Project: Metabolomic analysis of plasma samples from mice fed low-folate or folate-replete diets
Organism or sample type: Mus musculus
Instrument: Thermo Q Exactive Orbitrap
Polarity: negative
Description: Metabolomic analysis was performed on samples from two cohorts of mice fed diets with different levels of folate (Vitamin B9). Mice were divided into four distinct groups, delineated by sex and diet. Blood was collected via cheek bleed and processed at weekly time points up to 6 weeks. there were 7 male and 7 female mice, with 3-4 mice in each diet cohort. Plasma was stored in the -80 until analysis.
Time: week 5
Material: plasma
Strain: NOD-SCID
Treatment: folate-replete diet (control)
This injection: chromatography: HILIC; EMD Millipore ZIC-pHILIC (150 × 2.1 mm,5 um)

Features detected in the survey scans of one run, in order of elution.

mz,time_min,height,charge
156.927,12.32,8.2e4,-
396.826,12.32,7.8e4,-
254.904,12.32,6.7e4,-
217.909,12.32,6.7e4,-
280.891,12.32,5.4e4,-
198.920,12.32,5.4e4,-
312.882,12.32,4.2e4,-
330.852,12.32,4.0e4,-
374.855,12.32,3.5e4,-
259.840,12.32,2.7e4,-
232.884,12.34,2.7e5,-
176.917,12.34,2.5e5,-
330.843,12.34,2.5e5,-
97.960,12.34,2.1e5,-
338.855,12.34,1.5e5,-
406.017,12.34,1.2e5,-
134.916,12.34,9.8e4,-
434.827,12.34,7.6e4,-
79.957,12.34,7.5e4,-
414.821,12.34,7.2e4,-
458.805,12.34,7.1e4,-
414.837,12.34,5.1e4,-
358.869,12.34,4.8e4,-
239.060,12.34,3.9e4,-
196.886,12.34,3.4e4,-
254.857,12.34,3.4e4,-
674.716,12.34,3.0e4,-
93.002,12.34,2.5e4,-
85.030,12.36,2.9e5,-
254.895,12.36,2.2e5,-
138.971,12.36,2.1e5,-
314.878,12.36,1.8e5,-
352.834,12.36,1.4e5,-
134.865,12.36,1.2e5,-
276.877,12.36,9.5e4,-
218.914,12.36,7.0e4,-
570.742,12.36,5.9e4,-
525.966,12.36,3.6e4,-
256.891,12.36,3.5e4,-
354.830,12.36,3.4e4,-
516.776,12.36,3.0e4,-
337.859,12.36,3.0e4,-
198.928,12.36,2.9e4,-
690.692,12.36,2.8e4,-
234.881,12.36,2.6e4,-
194.937,12.38,1.5e5,-
554.765,12.38,6.2e4,-
189.041,12.38,5.9e4,-
194.999,12.38,5.4e4,-
412.843,12.38,4.1e4,-
125.061,12.38,3.1e4,-
434.814,12.40,2.1e5,1
238.880,12.40,6.8e4,-
96.965,12.40,6.3e4,-
352.824,12.40,4.2e4,-
474.779,12.40,3.7e4,-
87.009,12.42,3.1e5,-
125.900,12.42,1.4e5,-
107.934,12.42,8.5e4,-
152.918,12.42,8.4e4,-
312.934,12.42,7.1e4,-
296.974,12.42,6.9e4,-
172.143,12.42,3.2e4,-
358.830,12.42,2.7e4,-
288.988,12.44,2.7e5,-
191.005,12.44,5.7e4,-
391.034,12.44,5.7e4,-
190.990,12.44,4.8e4,-
206.946,12.44,4.6e4,-
432.939,12.44,4.5e4,-
408.925,12.44,4.4e4,-
150.002,12.44,3.0e4,-
122.073,12.44,2.7e4,-
216.919,12.46,7.9e4,-
154.999,12.46,5.9e4,-
136.041,12.46,4.4e4,-
208.099,12.46,2.8e4,-
310.970,12.48,2.2e5,-
260.874,12.48,9.7e4,-
310.957,12.48,4.7e4,-
430.919,12.48,4.3e4,-
130.999,12.48,4.1e4,-
214.987,12.48,3.8e4,-
174.909,12.48,3.6e4,-
213.990,12.48,3.5e4,-
348.926,12.48,2.8e4,-
93.019,12.48,2.5e4,-
450.949,12.50,3.2e5,1
147.030,12.50,2.7e5,-
231.000,12.50,1.5e5,-
126.989,12.50,1.1e5,-
332.952,12.50,9.3e4,-
217.017,12.50,8.6e4,-
449.953,12.50,8.5e4,-
224.907,12.50,5.7e4,-
250.987,12.50,5.3e4,-
238.902,12.50,4.5e4,-
378.871,12.50,3.6e4,-
131.083,12.52,1.7e5,-
252.982,12.52,9.9e4,-
332.940,12.52,5.3e4,-
405.030,12.52,4.6e4,-
354.933,12.52,3.9e4,-
169.000,12.52,3.5e4,-
228.976,12.52,3.3e4,-
241.218,12.52,2.6e4,-
191.013,12.54,2.8e5,-
212.990,12.54,2.3e5,-
213.002,12.54,1.7e5,-
234.984,12.54,1.3e5,-
191.089,12.54,1.3e5,-
190.952,12.54,7.9e4,-
190.946,12.54,4.5e4,-
246.978,12.54,3.8e4,-
310.979,12.54,3.7e4,-
250.958,12.54,3.5e4,-
186.116,12.54,3.3e4,-
169.012,12.54,3.3e4,-
189.125,12.56,1.0e5,-
258.894,12.56,2.9e4,-
154.088,12.56,2.9e4,-
223.135,12.56,2.7e4,-
502.930,12.56,2.5e4,-
157.015,12.58,2.3e5,-
251.033,12.58,4.6e4,-
332.961,12.58,4.5e4,-
456.848,12.58,3.7e4,-
274.897,12.58,3.7e4,-
260.919,12.58,3.3e4,-
253.218,12.58,2.8e4,-
230.987,12.58,2.6e4,-
125.900,12.60,1.5e5,-
205.036,12.60,1.2e5,-
335.903,12.60,5.7e4,-
310.131,12.60,3.1e4,-
200.944,12.60,3.1e4,-
213.187,12.60,3.1e4,-
338.888,12.60,2.7e4,-
78.959,12.62,8.8e4,-
285.155,12.62,7.4e4,-
258.922,12.63,2.5e5,-
236.912,12.63,6.9e4,-
886.561,12.63,5.2e4,-
224.916,12.63,5.0e4,-
308.058,12.63,4.0e4,-
118.952,12.63,3.6e4,-
150.939,12.63,2.8e4,-
77.970,12.63,2.8e4,-
257.925,12.65,7.0e4,-
251.042,12.65,3.2e4,-
414.877,12.65,2.9e4,-
336.900,12.67,1.8e5,1
234.914,12.67,6.2e4,-
158.945,12.67,3.8e4,-
132.086,12.67,3.5e4,-
360.870,12.67,2.8e4,-
484.881,12.67,2.7e4,-
174.947,12.69,1.4e5,-
305.049,12.69,1.3e5,-
370.870,12.69,4.5e4,-
216.982,12.69,3.2e4,-
334.061,12.69,3.2e4,-
184.062,12.69,2.6e4,-
171.076,12.71,2.9e4,-
214.940,12.71,2.7e4,-
292.892,12.73,2.3e5,-
396.867,12.73,4.6e4,-
215.093,12.73,2.9e4,-
342.136,12.73,2.8e4,-
236.922,12.73,2.6e4,-
139.007,12.75,1.8e5,-
474.844,12.75,3.9e4,-
213.078,12.75,3.2e4,-
310.903,12.77,1.5e5,-
208.935,12.77,1.1e5,-
174.963,12.77,3.8e4,-
265.149,12.77,3.5e4,-
887.567,12.77,2.9e4,-
313.932,12.77,2.5e4,-
170.997,12.79,1.8e5,-
194.906,12.79,1.1e5,-
252.925,12.79,4.5e4,-
311.903,12.79,3.4e4,-
272.884,12.79,2.6e4,-
293.892,12.81,4.5e4,-
159.030,12.81,2.5e4,-
210.932,12.83,5.5e4,-
286.014,12.83,2.6e4,-
411.091,12.85,2.7e4,-
233.925,12.87,9.2e4,-
234.922,12.87,6.1e4,-
286.913,12.87,4.7e4,-
246.931,12.87,4.1e4,-
173.958,12.89,2.5e5,-
467.142,12.89,2.9e4,-
155.947,12.91,1.3e5,-
159.114,12.91,3.7e4,-
260.911,12.91,3.2e4,-
170.083,12.91,2.9e4,-
154.063,12.93,4.7e4,-
380.864,12.93,3.5e4,-
299.914,12.93,2.8e4,-
256.896,12.93,2.6e4,-
338.897,12.95,3.3e4,-
174.955,12.99,1.8e5,-
156.944,12.99,1.2e5,-
134.974,12.99,9.0e4,-
78.959,12.99,7.2e4,-
96.970,13.03,2.6e5,-
244.906,13.12,5.3e4,-
259.921,13.12,5.1e4,-
134.961,13.12,3.6e4,-
228.932,13.14,1.2e5,-
125.901,13.14,9.7e4,-
206.951,13.14,5.7e4,-
94.978,13.14,3.0e4,-
358.882,13.16,8.1e4,1
222.916,13.16,6.6e4,-
156.956,13.16,6.4e4,-
420.856,13.16,2.6e4,-
294.180,13.20,7.2e4,-
262.908,13.22,3.3e4,-
281.151,13.22,2.7e4,-
312.012,13.24,4.0e4,-
294.905,13.24,2.9e4,-
180.959,13.28,7.5e4,-
320.897,13.30,6.8e4,-
234.933,13.32,3.7e4,-
398.874,13.32,3.0e4,-
381.204,13.38,3.9e4,-
237.872,13.40,3.8e4,-
389.038,13.40,3.1e4,-
386.035,13.42,7.5e4,-
240.871,13.42,4.9e4,-
234.873,13.44,3.1e4,-
238.871,13.48,4.1e4,-
162.894,13.48,2.7e4,-
287.040,13.58,3.3e4,-
334.143,13.58,3.2e4,-
185.091,13.60,2.0e5,-
203.089,13.60,9.4e4,-
219.067,13.60,5.7e4,-
269.074,13.60,4.2e4,-
229.081,13.60,3.5e4,-
419.151,13.60,3.2e4,-
265.058,13.62,1.0e5,-
353.179,13.62,3.8e4,-
96.009,13.64,5.1e4,-
251.063,13.64,4.1e4,-
309.054,13.64,3.4e4,-
331.185,13.66,3.3e4,-
153.113,13.70,1.4e5,-
181.060,13.70,4.1e4,-
427.010,13.70,3.1e4,-
146.102,13.72,1.3e5,-
291.056,13.72,1.0e5,-
321.201,13.72,5.4e4,-
357.028,13.72,4.4e4,-
285.039,13.72,3.9e4,-
351.011,13.72,2.6e4,-
243.082,13.74,4.6e4,-
319.064,13.76,1.3e5,1
307.030,13.76,2.9e4,-
356.187,13.80,2.6e4,-
94.978,13.98,2.8e4,-
125.900,14.00,3.7e4,-
341.193,14.04,1.1e5,1
115.077,14.06,2.8e5,-
341.044,14.06,3.5e4,-
384.131,14.06,2.7e4,-
125.900,14.08,3.9e4,-
235.122,14.08,3.5e4,-
319.050,14.08,2.8e4,-
138.094,14.10,1.7e5,-
301.051,14.10,1.4e5,-
384.193,14.12,1.0e5,1
293.064,14.12,8.4e4,-
279.069,14.12,5.1e4,-
455.016,14.12,3.1e4,-
174.102,14.14,7.8e4,-
347.217,14.14,7.3e4,-
211.061,14.14,6.9e4,-
521.329,14.14,5.5e4,1
317.025,14.14,3.8e4,-
485.027,14.14,3.0e4,-
355.057,14.14,2.9e4,-
194.034,14.14,2.9e4,-
385.174,14.14,2.8e4,-
271.082,14.14,2.7e4,-
156.078,14.16,1.8e5,1
379.207,14.16,1.3e5,-
187.072,14.16,5.7e4,-
182.110,14.16,4.7e4,-
413.163,14.16,3.9e4,-
295.034,14.16,3.8e4,-
565.295,14.16,3.6e4,-
531.337,14.16,2.9e4,-
235.079,14.18,2.6e5,1
138.094,14.18,1.9e5,-
391.181,14.18,9.3e4,1
315.046,14.18,3.5e4,-
205.095,14.20,1.1e5,-
362.149,14.20,5.8e4,-
213.085,14.20,5.6e4,-
229.063,14.20,5.3e4,-
369.053,14.23,2.8e4,-
253.078,14.25,5.1e4,-
251.053,14.25,3.4e4,-
245.088,14.29,3.7e4,-
94.993,14.33,8.8e4,-
887.312,14.45,2.8e4,-
114.936,14.51,4.1e4,-
887.814,14.53,3.1e4,-
125.900,14.65,4.3e4,-
276.933,14.71,9.6e4,-
143.108,14.75,3.1e5,-
280.904,14.75,8.6e4,-
125.901,14.75,4.0e4,-
114.937,14.79,4.3e4,-
125.900,14.81,4.8e4,-
275.936,14.87,2.6e4,-
206.047,14.91,7.8e4,-
234.934,14.97,4.8e4,-
117.929,14.97,4.0e4,-
297.918,14.97,3.5e4,-
254.907,14.97,2.6e4,-
143.108,14.99,3.1e5,-
125.900,14.99,3.6e4,-
143.108,15.07,3.0e5,-
152.972,15.07,2.9e4,-
134.961,15.11,3.9e4,-
358.882,15.13,9.2e4,-
125.900,15.17,3.6e4,-
398.874,15.21,3.7e4,-
298.914,15.26,1.2e5,-
112.938,15.28,2.0e5,-
125.900,15.30,4.2e4,-
80.965,15.32,2.2e5,-
380.864,15.38,5.0e4,1
150.939,15.38,2.9e4,-
80.965,15.42,2.5e5,-
125.900,15.48,5.0e4,-
121.030,15.52,2.8e5,-
809.261,15.52,3.3e4,2
115.077,15.54,2.4e5,-
80.965,15.62,2.2e5,-
125.900,15.64,6.0e4,-
115.077,15.68,2.4e5,-
78.959,15.68,4.1e4,-
118.943,15.72,4.6e4,-
396.867,15.72,4.3e4,-
294.889,15.72,3.8e4,-
121.030,15.74,3.0e5,-
335.903,15.74,4.3e4,-
260.874,15.76,2.6e5,-
338.897,15.76,3.0e4,-
298.830,15.76,2.7e4,-
406.904,15.78,2.4e5,1
336.900,15.78,1.7e5,-
158.926,15.78,9.3e4,-
254.982,15.78,4.9e4,-
378.845,15.78,3.9e4,-
484.881,15.80,6.2e4,-
276.848,15.80,2.5e4,-
282.856,15.82,1.1e5,-
362.823,15.82,3.8e4,-
192.912,15.82,3.0e4,-
322.849,15.82,2.6e4,-
195.906,15.84,8.8e4,-
311.903,15.84,3.1e4,-
286.913,15.86,4.2e4,-
318.859,15.88,1.7e5,-
340.841,15.88,5.1e4,-
388.893,15.88,2.9e4,-
115.077,15.92,2.6e5,-
370.870,15.92,6.2e4,-
337.899,15.92,4.5e4,-
121.030,15.94,3.1e5,-
208.935,15.94,8.3e4,-
172.951,15.94,2.6e4,-
436.859,16.02,2.8e4,-
220.937,16.06,7.6e4,-
78.959,16.06,3.4e4,-
134.974,16.12,1.2e5,-
210.932,16.14,3.3e4,-
125.900,16.16,7.9e4,-
265.149,16.16,3.7e4,-
176.930,16.16,2.6e4,-
139.007,16.18,2.0e5,-
411.091,16.18,2.9e4,-
155.947,16.20,1.6e5,-
272.884,16.20,9.1e4,-
392.865,16.20,7.6e4,1
293.892,16.20,5.6e4,-
398.826,16.20,3.8e4,-
121.030,16.22,2.9e5,-
292.892,16.22,2.7e5,-
123.902,16.22,1.9e5,-
310.903,16.22,1.6e5,-
194.940,16.22,1.3e5,-
